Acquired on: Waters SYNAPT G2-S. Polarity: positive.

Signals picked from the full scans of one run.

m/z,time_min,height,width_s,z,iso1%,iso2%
241.988,18.37,9.8e2,30,-,-,-
172.943,18.39,5.2e2,45,-,-,-
296.956,18.41,4.6e2,55,-,-,-
322.989,18.42,1.0e3,71,-,-,-
415.955,18.42,6.0e2,34,-,-,-
578.957,18.42,4.5e2,18,-,-,-
375.214,18.42,3.8e2,5,-,-,-
258.966,18.46,7.0e2,17,-,-,-
339.970,18.49,5.5e2,24,-,-,-
104.992,18.51,5.6e2,96,-,-,-
188.175,18.53,3.9e2,18,-,-,-
126.021,18.54,4.7e2,10,-,-,-
686.205,18.57,5.1e2,14,-,-,-
418.945,18.59,3.7e2,23,-,-,-
258.960,18.59,3.6e2,27,-,-,-
572.937,18.61,4.6e2,8,-,-,-
436.946,18.62,6.8e2,9,-,-,-
255.979,18.62,4.0e2,4,-,-,-
100.971,18.62,3.7e2,6,-,-,-
751.232,18.68,6.1e2,13,-,-,-
259.939,18.68,3.7e2,6,-,-,-
214.954,18.71,1.8e3,139,-,-,-
686.205,18.74,5.7e2,9,-,-,-
496.955,18.76,1.5e3,80,-,-,-
158.012,18.80,1.4e3,135,-,-,-
171.149,18.81,5.3e2,16,-,-,-
242.987,18.86,6.9e2,14,-,-,-
420.968,18.91,1.0e3,94,-,-,-
760.222,18.91,6.2e2,27,-,-,-
684.194,18.93,5.9e2,14,-,-,-
759.226,18.96,4.6e2,8,-,-,-
833.248,18.98,3.8e2,9,-,-,-
515.536,19.00,8.7e2,15,-,-,-
833.239,19.00,5.5e2,56,-,-,-
610.180,19.00,5.4e2,12,-,-,-
326.379,19.03,3.6e2,6,-,-,-
415.958,19.05,4.9e2,6,-,-,-
188.176,19.06,3.9e2,16,-,-,-
372.942,19.08,7.7e2,92,-,-,-
258.969,19.08,4.3e2,50,-,-,-
125.025,19.14,4.4e2,55,-,-,-
212.237,19.18,3.8e2,10,-,-,-
398.975,19.26,6.9e2,25,-,-,-
142.035,19.28,7.2e2,71,-,-,-
759.219,19.33,7.9e2,92,-,-,-
322.989,19.33,6.7e2,25,-,-,-
833.238,19.35,5.8e2,16,-,-,-
550.626,19.38,3.7e2,34,1,48,-
834.238,19.41,4.5e2,7,-,-,-
515.541,19.45,4.0e2,12,-,-,-
258.965,19.46,4.7e2,8,-,-,-
572.943,19.55,4.7e2,24,-,-,-
610.181,19.58,5.6e2,39,-,-,-
759.226,19.60,6.0e2,18,-,-,-
685.194,19.68,5.1e2,10,-,-,-
761.218,19.68,4.1e2,27,-,-,-
832.238,19.72,6.4e2,29,1,56,-
258.964,19.72,3.9e2,9,-,-,-
258.968,19.75,3.7e2,5,-,-,-
685.200,19.77,6.9e2,24,-,-,-
116.986,19.78,4.3e2,43,-,-,-
398.971,19.80,4.5e2,19,-,-,-
834.227,19.80,3.6e2,14,-,-,-
686.198,19.82,6.8e2,57,-,-,-
799.249,19.97,4.4e2,16,-,-,-
487.506,19.98,4.3e2,25,-,-,-
258.961,20.02,4.1e2,20,-,-,-
102.968,20.05,6.5e2,35,-,-,-
710.209,20.10,4.8e2,10,-,-,-
125.026,20.10,3.9e2,12,-,-,-
459.474,20.12,7.1e2,5,-,-,-
686.205,20.16,4.0e2,12,-,-,-
693.177,20.25,4.1e2,15,-,-,-
420.972,20.27,5.6e2,12,-,-,-
459.476,20.30,6.3e2,3,-,-,-
835.240,20.36,3.8e2,12,-,-,-
834.240,20.41,4.0e2,21,-,-,-
751.236,20.45,4.7e2,6,-,-,-
760.218,20.54,7.2e2,106,-,-,-
759.214,20.54,6.7e2,4,-,-,-
685.201,20.57,8.5e2,40,-,-,-
751.239,20.61,4.1e2,6,-,-,-
414.953,20.62,1.1e3,35,1,16,-
761.219,20.64,5.2e2,8,-,-,-
833.238,20.64,5.0e2,48,-,-,-
752.237,20.68,3.9e2,11,-,-,-
260.957,20.72,4.4e2,17,-,-,-
759.221,20.84,8.2e2,44,-,-,-
487.506,20.91,4.1e2,8,-,-,-
832.250,20.96,4.5e2,9,-,-,-
710.210,21.02,5.0e2,7,-,-,-
240.987,21.06,1.1e3,73,-,-,-
550.627,21.06,4.0e2,64,-,-,-
799.247,21.06,4.0e2,39,-,-,-
142.035,21.08,4.4e2,25,-,-,-
833.240,21.09,5.7e2,49,-,-,-
459.474,21.11,5.5e2,68,-,-,-
834.238,21.14,4.8e2,35,-,-,-
515.537,21.16,7.3e2,26,-,-,-
710.205,21.18,6.5e2,85,-,-,-
832.239,21.26,7.3e2,38,-,-,-
133.063,21.28,3.7e2,27,-,-,-
354.284,21.31,3.7e2,32,-,-,-
759.220,21.40,6.7e2,9,-,-,-
761.218,21.40,3.9e2,8,-,-,-
759.222,21.54,7.7e2,31,-,-,-
420.968,21.56,4.2e2,18,-,-,-
834.241,21.63,3.9e2,42,-,-,-
760.218,21.66,7.7e2,21,-,-,-
487.505,21.80,4.0e2,12,-,-,-
550.628,21.90,5.1e2,19,-,-,-
257.967,21.93,3.9e2,4,-,-,-
833.239,21.97,5.9e2,51,-,-,-
241.271,21.97,4.1e2,8,-,-,-
752.233,22.00,4.7e2,7,-,-,-
610.186,22.06,3.9e2,11,-,-,-
751.240,22.08,4.8e2,14,-,-,-
834.234,22.18,5.1e2,17,-,-,-
711.210,22.18,4.2e2,27,-,-,-
486.503,22.20,9.6e2,16,-,-,-
611.183,22.27,3.7e2,18,-,-,-
693.179,22.33,3.8e2,25,-,-,-
759.220,22.35,8.5e2,68,-,-,-
610.182,22.35,4.9e2,15,-,-,-
685.211,22.39,3.7e2,10,-,-,-
260.957,22.40,3.9e2,11,-,-,-
832.229,22.45,5.6e2,5,-,-,-
414.957,22.49,4.3e2,8,-,-,-
761.219,22.52,5.0e2,10,-,-,-
143.030,22.52,4.1e2,9,-,-,-
834.243,22.54,3.7e2,19,-,-,-
240.987,22.57,9.8e2,48,-,-,-
752.237,22.57,4.7e2,21,-,-,-
687.197,22.64,3.9e2,8,-,-,-
124.024,22.71,1.1e3,56,-,-,-
550.626,22.72,5.4e2,58,-,-,-
799.250,22.72,5.0e2,9,-,-,-
711.208,22.74,4.4e2,8,-,-,-
751.222,22.77,4.4e2,10,-,-,-
306.306,22.87,4.0e2,10,-,-,-
262.981,22.91,4.9e2,46,-,-,-
684.206,22.92,1.0e3,9,-,-,-
832.238,22.92,6.9e2,35,-,-,-
760.222,22.97,6.4e2,14,-,-,-
799.242,22.99,4.2e2,9,-,-,-
833.237,23.01,5.6e2,43,-,-,-
487.505,23.04,4.2e2,72,-,-,-
832.250,23.08,3.8e2,8,-,-,-
710.203,23.14,8.0e2,18,-,-,-
171.149,23.29,4.9e2,5,-,-,-
354.285,23.43,4.7e2,15,-,-,-
217.104,23.46,4.3e2,12,-,-,-
693.178,23.46,3.9e2,20,-,-,-
149.024,23.56,3.7e2,6,-,-,-
833.241,23.61,5.8e2,21,-,-,-
240.987,23.63,4.4e2,14,-,-,-
834.239,23.73,6.1e2,32,-,-,-
800.239,23.73,3.7e2,8,-,-,-
610.187,23.85,4.1e2,4,-,-,-
487.506,23.88,4.7e2,25,-,-,-
752.240,23.88,4.2e2,19,-,-,-
208.169,23.90,7.7e2,91,1,24,-
761.219,23.92,4.6e2,40,1,41,-
326.377,23.95,3.7e2,24,-,-,-
169.134,23.96,4.2e2,24,-,-,-
685.207,23.98,7.5e2,6,-,-,-
686.199,23.98,7.0e2,135,-,-,-
550.627,24.03,4.4e2,24,-,-,-
800.247,24.07,3.8e2,38,-,-,-
799.245,24.15,5.0e2,11,-,-,-
760.224,24.27,6.0e2,15,1,28,-
686.202,24.30,6.0e2,11,-,-,-
158.013,24.33,3.7e2,9,-,-,-
685.207,24.48,7.0e2,8,-,-,-
182.190,24.52,4.3e2,16,-,-,-
158.013,24.53,4.0e2,12,-,-,-
833.241,24.72,5.3e2,23,-,-,-
133.063,24.77,4.9e2,6,-,-,-
610.176,24.77,3.9e2,10,-,-,-
